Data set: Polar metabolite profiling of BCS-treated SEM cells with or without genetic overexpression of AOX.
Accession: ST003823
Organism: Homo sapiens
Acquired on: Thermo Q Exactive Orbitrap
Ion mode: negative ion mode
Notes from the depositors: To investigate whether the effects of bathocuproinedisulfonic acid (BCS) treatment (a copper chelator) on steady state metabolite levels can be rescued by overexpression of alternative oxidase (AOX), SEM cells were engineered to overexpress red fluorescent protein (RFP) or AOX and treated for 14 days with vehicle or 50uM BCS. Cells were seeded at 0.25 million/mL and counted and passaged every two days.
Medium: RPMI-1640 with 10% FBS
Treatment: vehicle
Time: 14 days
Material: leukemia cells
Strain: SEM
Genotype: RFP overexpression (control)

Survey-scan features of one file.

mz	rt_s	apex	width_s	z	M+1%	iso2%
254.067	166	7.6e4	11	-	-	-
121.003	166	7.1e4	17	-	-	-
129.030	168	1.0e5	45	-	-	-
72.009	168	8.1e4	9	-	-	-
100.985	168	7.1e4	9	-	-	-
555.975	168	6.7e4	9	-	-	-
98.967	168	6.5e4	9	-	-	-
133.994	169	2.9e5	52	-	-	-
171.066	169	2.0e5	89	-	-	-
364.061	169	1.9e5	31	-	-	-
429.022	169	1.1e5	14	1	27	-
137.024	169	8.7e4	23	-	-	-
163.076	169	7.0e4	9	-	-	-
230.986	169	6.6e4	14	-	-	-
179.992	171	4.1e5	84	-	-	-
166.985	171	2.9e5	69	-	-	-
157.051	171	1.1e5	36	-	-	-
169.098	171	1.1e5	63	-	-	-
447.003	171	1.1e5	44	-	-	-
179.976	171	7.4e4	20	-	-	-
275.013	171	7.3e4	14	-	-	-
200.173	171	6.9e4	32	-	-	-
434.070	172	9.5e4	41	-	-	-
223.985	172	1.6e6	62	-	-	-
180.996	172	3.0e5	69	-	-	-
549.950	172	1.9e5	18	-	-	-
714.927	172	1.7e5	35	-	-	-
102.002	172	1.3e5	9	-	-	-
123.009	172	1.0e5	14	-	-	-
470.949	172	1.0e5	41	-	-	-
96.977	172	9.3e4	24	-	-	-
163.985	172	7.5e4	30	-	-	-
142.051	172	6.5e4	6	-	-	-
178.984	174	4.7e5	23	-	-	-
449.969	174	2.7e5	52	-	-	-
179.055	174	2.5e5	51	-	-	-
144.030	174	1.3e5	15	-	-	-
132.012	174	1.1e5	8	-	-	-
151.001	174	1.1e5	30	-	-	-
166.015	174	7.3e4	11	-	-	-
200.002	174	6.7e4	9	-	-	-
221.155	174	6.6e4	5	-	-	-
442.932	175	3.0e5	30	-	-	-
149.991	175	1.7e5	60	-	-	-
159.103	175	9.9e4	14	-	-	-
468.953	177	1.2e6	42	-	-	-
179.989	177	4.2e5	66	-	-	-
100.040	177	3.1e5	11	-	-	-
190.054	177	2.6e5	26	-	-	-
484.926	177	1.7e5	26	-	-	-
122.033	177	1.1e5	30	-	-	-
440.954	177	1.0e5	42	-	-	-
244.946	177	9.6e4	17	-	-	-
141.092	177	9.3e4	18	-	-	-
89.027	177	8.5e4	24	-	-	-
534.994	177	8.4e4	29	-	-	-
137.940	177	7.3e4	17	-	-	-
123.056	177	7.3e4	17	-	-	-
349.479	177	6.4e4	5	-	-	-
150.002	179	1.5e6	85	-	-	-
165.992	179	5.0e5	78	-	-	-
87.009	179	2.6e5	20	-	-	-
96.970	179	1.7e5	92	-	-	-
116.035	179	1.3e5	15	-	-	-
745.560	179	9.2e4	6	-	-	-
99.045	179	7.4e4	12	-	-	-
353.049	180	9.1e5	15	1	21	6
122.007	180	6.2e5	48	-	-	-
368.965	180	2.1e5	15	1	25	-
133.087	180	1.0e5	12	-	-	-
182.988	180	7.6e4	6	-	-	-
135.002	182	1.5e5	69	-	-	-
123.902	182	1.5e5	23	-	-	-
148.946	182	1.3e5	32	-	-	-
180.999	182	9.3e4	11	-	-	-
533.991	183	3.0e5	29	-	-	-
165.019	183	3.0e5	106	-	-	-
199.982	183	1.7e5	33	-	-	-
154.087	183	8.6e4	20	-	-	-
105.936	183	7.4e4	11	-	-	-
311.914	183	7.1e4	15	-	-	-
96.999	183	7.1e4	9	-	-	-
492.876	184	2.1e5	33	-	-	-
447.037	184	6.4e4	8	-	-	-
448.966	185	1.3e6	53	-	-	-
490.881	185	9.4e5	39	-	-	-
397.947	185	7.7e5	22	-	-	-
407.001	185	3.5e5	22	1	27	-
256.046	185	2.6e5	18	-	-	-
178.051	185	1.1e5	21	-	-	-
742.954	185	1.1e5	21	-	-	-
161.036	185	8.8e4	12	-	-	-
114.936	185	8.4e4	14	-	-	-
179.000	186	3.8e5	14	-	-	-
415.007	186	1.9e5	21	1	24	-
224.986	186	1.6e5	47	-	-	-
121.041	186	1.2e5	12	-	-	-
173.082	186	9.0e4	18	-	-	-
346.980	186	9.0e4	12	-	-	-
522.853	186	9.0e4	18	-	-	-
371.017	186	8.8e4	18	1	12	-
399.943	186	8.8e4	23	-	-	-
262.974	186	8.5e4	9	-	-	-
182.009	186	7.9e4	41	-	-	-
145.123	186	7.7e4	14	-	-	-
129.019	188	1.1e6	17	-	-	-
178.984	188	4.4e5	12	-	-	-
150.997	188	1.1e5	8	-	-	-
163.113	188	9.2e4	45	-	-	-
199.097	188	7.9e4	8	-	-	-
143.035	188	7.4e4	15	-	-	-
114.019	188	7.4e4	8	-	-	-
480.891	189	1.5e5	21	-	-	-
224.977	189	9.0e5	59	-	-	-
521.991	189	1.9e5	18	-	-	-
83.014	191	2.0e5	32	-	-	-
491.883	191	1.9e5	24	-	-	-
201.113	191	8.4e4	17	-	-	-
129.030	192	1.0e5	11	-	-	-
299.044	192	9.6e4	31	-	-	-
378.988	193	1.2e6	22	-	-	-
694.894	193	6.5e4	12	-	-	-
88.004	194	2.0e5	90	-	-	-
95.980	194	1.4e5	14	-	-	-
204.976	194	1.2e5	13	-	-	-
422.996	194	1.2e5	4	-	-	-
93.019	194	1.2e5	11	-	-	-
150.998	194	1.1e5	9	-	-	-
200.174	194	1.0e5	12	-	-	-
144.111	194	9.9e4	54	-	-	-
212.002	194	9.5e4	9	-	-	-
96.977	194	9.3e4	12	-	-	-
149.044	194	8.5e4	6	-	-	-
287.997	195	2.5e5	16	-	-	-
151.999	195	1.3e5	12	-	-	-
106.995	195	1.1e5	10	-	-	-
127.076	195	1.0e5	35	-	-	-
141.092	195	9.9e4	10	-	-	-
257.030	195	7.4e4	9	-	-	-
170.009	197	1.6e6	15	1	7	-
167.994	197	1.1e6	15	-	-	-
178.984	197	4.3e5	14	-	-	-
398.002	197	3.4e5	33	-	-	-
178.986	197	3.0e5	6	-	-	-
379.991	197	2.8e5	12	-	-	-
204.981	197	2.6e5	15	-	-	-
149.042	197	1.4e5	63	-	-	-
672.910	197	1.2e5	19	-	-	-
130.017	197	1.0e5	10	-	-	-
337.980	197	7.4e4	10	-	-	-
584.908	198	1.2e5	12	-	-	-
290.979	198	7.7e5	20	1	19	-
122.007	198	5.5e5	10	-	-	-
322.980	198	5.0e5	15	-	-	-
186.114	198	3.6e5	32	-	-	-
149.000	198	2.5e5	6	-	-	-
238.072	198	2.1e5	18	-	-	-
186.004	198	1.8e5	15	-	-	-
212.973	198	1.6e5	16	-	-	-
398.996	198	1.3e5	19	-	-	-
348.979	198	1.2e5	25	-	-	-
225.981	198	7.9e4	11	-	-	-
117.019	200	7.3e5	36	-	-	-
207.995	200	1.8e5	22	-	-	-
908.839	200	1.6e5	13	-	-	-
145.051	200	1.4e5	29	-	-	-
166.040	200	1.3e5	12	-	-	-
131.071	200	1.0e5	9	-	-	-
159.066	200	9.8e4	23	-	-	-
93.001	200	9.5e4	20	-	-	-
426.843	201	7.6e4	6	-	-	-
89.024	201	1.0e6	25	-	-	-
552.934	201	3.3e5	13	1	16	17
71.014	201	1.8e5	24	-	-	-
161.046	201	1.1e5	12	-	-	-
199.982	201	8.9e4	6	-	-	-
135.030	203	7.1e5	78	-	-	-
161.009	203	3.6e5	18	-	-	-
131.035	203	1.7e5	12	-	-	-
154.015	203	1.4e5	21	-	-	-
95.980	203	1.4e5	10	-	-	-
367.971	204	8.0e5	31	-	-	-
122.002	204	4.8e5	79	-	-	-
209.002	204	3.5e5	60	-	-	-
448.920	204	3.4e5	22	-	-	-
392.986	204	2.8e5	32	1	21	-
178.928	204	1.9e5	16	-	-	-
185.112	204	1.4e5	22	-	-	-
169.014	204	1.2e5	12	-	-	-
400.948	204	1.1e5	9	-	-	-
153.975	204	7.0e4	9	-	-	-
149.994	206	3.3e5	72	-	-	-
76.970	206	3.0e5	24	-	-	-
85.029	206	2.6e5	39	-	-	-
98.025	206	1.5e5	71	-	-	-
277.181	206	1.0e5	4	-	-	-
301.995	206	8.8e4	9	-	-	-
504.915	206	8.4e4	7	-	-	-
379.007	207	3.0e5	22	-	-	-
458.976	207	1.1e5	21	-	-	-
75.009	207	1.1e6	72	-	-	-
123.009	207	9.1e5	15	-	-	-
216.933	207	4.7e5	35	-	-	-
120.009	207	4.1e5	85	-	-	-
307.961	207	1.3e5	11	-	-	-
137.997	207	9.8e4	7	-	-	-
463.904	207	7.6e4	16	-	-	-
152.971	209	1.3e6	49	-	-	-
151.963	209	8.6e5	50	-	-	-
168.966	209	5.1e5	38	-	-	-
220.018	209	4.2e5	9	-	-	-
184.952	209	3.8e5	12	-	-	-
152.982	209	3.3e5	12	-	-	-
431.933	209	2.0e5	19	-	-	-
367.980	209	1.9e5	7	-	-	-
404.929	209	1.6e5	21	-	-	-
245.963	209	6.9e4	6	-	-	-
426.843	210	1.5e5	6	-	-	-
136.994	210	1.3e6	93	-	-	-
876.868	210	4.9e5	16	1	44	42
87.045	210	4.2e5	138	-	-	-
184.969	210	3.3e5	7	-	-	-
886.858	210	2.8e5	16	-	-	-
148.023	210	2.5e5	71	-	-	-
276.980	210	2.0e5	9	-	-	-
184.894	210	1.7e5	13	-	-	-
341.957	210	8.6e4	9	-	-	-
262.961	210	8.4e4	7	-	-	-
427.917	211	3.9e5	7	-	-	-
854.887	211	1.3e6	18	1	40	31
366.978	211	1.2e6	31	-	-	-
260.923	211	4.7e5	36	-	-	-
147.030	211	3.1e5	108	-	-	-
426.703	211	3.1e5	11	-	-	-
186.965	211	2.5e5	18	-	-	-
109.987	211	1.8e5	10	-	-	-
402.967	211	1.7e5	9	-	-	-
152.938	211	1.5e5	13	-	-	-
291.949	213	2.2e5	15	-	-	-
427.164	213	2.1e5	9	-	-	-
230.962	213	1.8e5	13	-	-	-
155.988	213	1.8e5	15	-	-	-
136.040	213	1.2e5	9	-	-	-
268.046	214	1.1e6	33	-	-	-
520.962	214	2.7e5	12	-	-	-
231.954	214	1.5e5	13	-	-	-
165.041	214	7.9e5	23	-	-	-
844.897	214	4.7e5	18	-	-	-
106.995	214	3.9e5	6	-	-	-
191.020	214	3.8e5	27	-	-	-
141.955	214	3.2e5	24	-	-	-
139.023	214	2.0e5	69	-	-	-
368.974	214	1.6e5	19	-	-	-
115.076	216	7.4e5	47	-	-	-
212.965	216	5.2e5	15	-	-	-
94.996	216	5.1e5	9	-	-	-
167.958	216	2.2e5	9	-	-	-
335.946	216	1.6e5	15	-	-	-
427.015	217	2.7e5	21	-	-	-
101.024	217	9.3e5	15	-	-	-
167.988	217	6.6e5	32	-	-	-
153.988	217	5.8e5	19	-	-	-
151.993	217	3.6e5	12	-	-	-
153.986	217	3.2e5	10	-	-	-
157.962	217	2.2e5	10	-	-	-
275.013	217	1.4e5	5	-	-	-
143.966	217	1.4e5	6	-	-	-
430.929	218	1.2e6	31	-	-	-
426.997	218	8.6e5	32	-	-	-
426.985	218	7.4e5	20	-	-	-
295.963	218	1.8e5	15	-	-	-
111.009	219	1.2e6	13	-	-	-
426.906	219	1.2e6	18	-	-	-
150.986	219	8.1e5	34	-	-	-
184.952	219	5.3e5	10	-	-	-
113.960	219	2.6e5	13	-	-	-
172.954	219	1.8e5	10	-	-	-
293.967	220	1.1e6	41	-	-	-
426.877	220	8.4e5	29	-	-	-
426.859	220	3.1e5	9	-	-	-
139.985	220	4.2e5	4	-	-	-
187.960	220	4.1e5	22	-	-	-
168.012	220	3.6e5	7	-	-	-
87.009	220	3.5e5	7	-	-	-
293.952	220	2.6e5	15	-	-	-
105.019	220	2.6e5	108	-	-	-
594.977	220	1.7e5	6	-	-	-
122.007	222	6.5e5	25	-	-	-
152.983	222	6.0e5	16	-	-	-
92.014	222	4.1e5	19	-	-	-
190.970	222	4.0e5	13	-	-	-
462.901	222	2.7e5	37	-	-	-
261.958	223	8.6e5	29	-	-	-
200.956	223	5.6e5	26	-	-	-
138.002	223	5.3e5	15	-	-	-
82.996	223	3.3e5	24	-	-	-
366.975	224	5.8e5	10	-	-	-
394.759	225	1.3e6	9	-	-	-
106.995	225	7.2e5	12	-	-	-
229.954	225	7.0e5	25	-	-	-
214.987	225	4.3e5	7	-	-	-
306.843	225	3.1e5	4	-	-	-
396.010	226	4.0e5	7	-	-	-
383.950	226	3.1e5	20	-	-	-
294.960	226	1.3e6	44	-	-	-
99.009	226	1.2e6	13	-	-	-
164.017	226	5.5e5	15	-	-	-
80.965	226	4.0e5	7	-	-	-
257.872	228	1.2e6	6	-	-	-
153.007	228	9.4e5	24	-	-	-
153.988	228	7.0e5	9	-	-	-
233.976	229	4.9e5	6	-	-	-
302.966	229	4.0e5	10	-	-	-
290.957	229	3.9e5	13	-	-	-
394.746	230	9.4e5	6	-	-	-
257.866	231	1.1e6	7	-	-	-
201.021	231	1.1e6	13	-	-	-
156.966	231	9.9e5	6	-	-	-
230.946	231	9.7e5	53	-	-	-
136.004	231	8.9e5	37	-	-	-
286.971	231	4.0e5	7	-	-	-
395.048	232	9.9e5	3	-	-	-
306.967	232	1.0e6	6	-	-	-
155.976	232	7.5e5	25	-	-	-
261.220	233	3.3e5	6	-	-	-
139.023	233	6.6e5	13	-	-	-
202.987	233	6.4e5	12	-	-	-
416.947	233	5.7e5	25	-	-	-
594.977	233	4.6e5	12	-	-	-
114.968	235	9.1e5	40	-	-	-
194.011	236	9.4e5	7	-	-	-
82.996	236	7.0e5	10	-	-	-
122.994	236	5.5e5	6	-	-	-
170.958	238	1.6e6	46	-	-	-
212.017	238	8.5e5	7	-	-	-
618.957	238	7.6e5	16	-	-	-
153.007	238	6.9e5	7	-	-	-
185.960	239	1.2e6	38	-	-	-
87.996	239	1.2e6	9	-	-	-
812.922	239	1.1e6	22	-	-	-
241.974	239	5.9e5	6	-	-	-
275.013	239	4.3e5	6	-	-	-
153.988	241	1.1e6	12	-	-	-
214.995	241	1.1e6	16	-	-	-
108.003	241	5.8e5	16	-	-	-
243.988	242	6.0e5	28	-	-	-
258.026	242	1.2e6	5	-	-	-
207.982	242	9.3e5	6	-	-	-
823.915	244	1.4e6	32	-	-	-
202.987	244	1.3e6	9	-	-	-
257.863	244	1.0e6	6	-	-	-
395.914	246	1.3e6	21	-	-	-
364.992	246	8.9e5	18	-	-	-
430.933	249	7.5e5	7	-	-	-
795.939	250	1.1e6	10	-	-	-
88.106	250	1.1e6	22	-	-	-
258.998	251	1.4e6	7	-	-	-
227.011	251	3.7e5	7	-	-	-
154.996	253	1.4e6	21	-	-	-
258.099	253	1.3e6	4	-	-	-
353.974	253	1.3e6	16	-	-	-
168.045	253	9.5e5	15	-	-	-
460.906	254	1.6e6	3	-	-	-
194.011	254	1.4e6	7	-	-	-
229.016	254	1.3e6	25	-	-	-
206.990	254	1.2e6	10	-	-	-
94.980	254	9.7e5	10	-	-	-
136.994	254	6.9e5	9	-	-	-
139.023	255	1.4e6	18	-	-	-
108.003	255	9.1e5	12	-	-	-
155.989	255	7.3e5	6	-	-	-
261.220	257	5.9e5	18	-	-	-
263.972	257	9.2e5	6	-	-	-
202.987	258	1.4e6	12	-	-	-
155.976	258	1.4e6	23	-	-	-
200.013	258	1.2e6	28	-	-	-
305.978	260	1.2e6	12	-	-	-
138.942	260	8.6e5	16	-	-	-
207.982	261	1.3e6	6	-	-	-
228.008	263	1.5e6	16	-	-	-
205.974	264	1.5e6	16	-	-	-
241.974	264	1.3e6	25	-	-	-
168.045	264	1.0e6	9	-	-	-
198.986	264	8.3e5	6	-	-	-
395.924	265	1.1e6	7	-	-	-
255.233	266	1.6e6	8	-	-	-
154.996	266	1.4e6	13	-	-	-
188.984	266	1.2e6	12	-	-	-
212.017	267	1.4e6	34	-	-	-
353.975	267	1.0e6	5	-	-	-
307.022	268	1.5e6	6	-	-	-
228.997	269	1.5e6	9	-	-	-
88.106	269	1.3e6	18	-	-	-
173.006	269	1.3e6	18	-	-	-
184.022	270	1.5e6	13	-	-	-
139.029	270	1.0e6	18	-	-	-
155.988	270	1.0e6	9	-	-	-
286.971	270	7.5e5	6	-	-	-
291.957	272	9.2e5	4	-	-	-
257.936	273	1.2e6	20	-	-	-
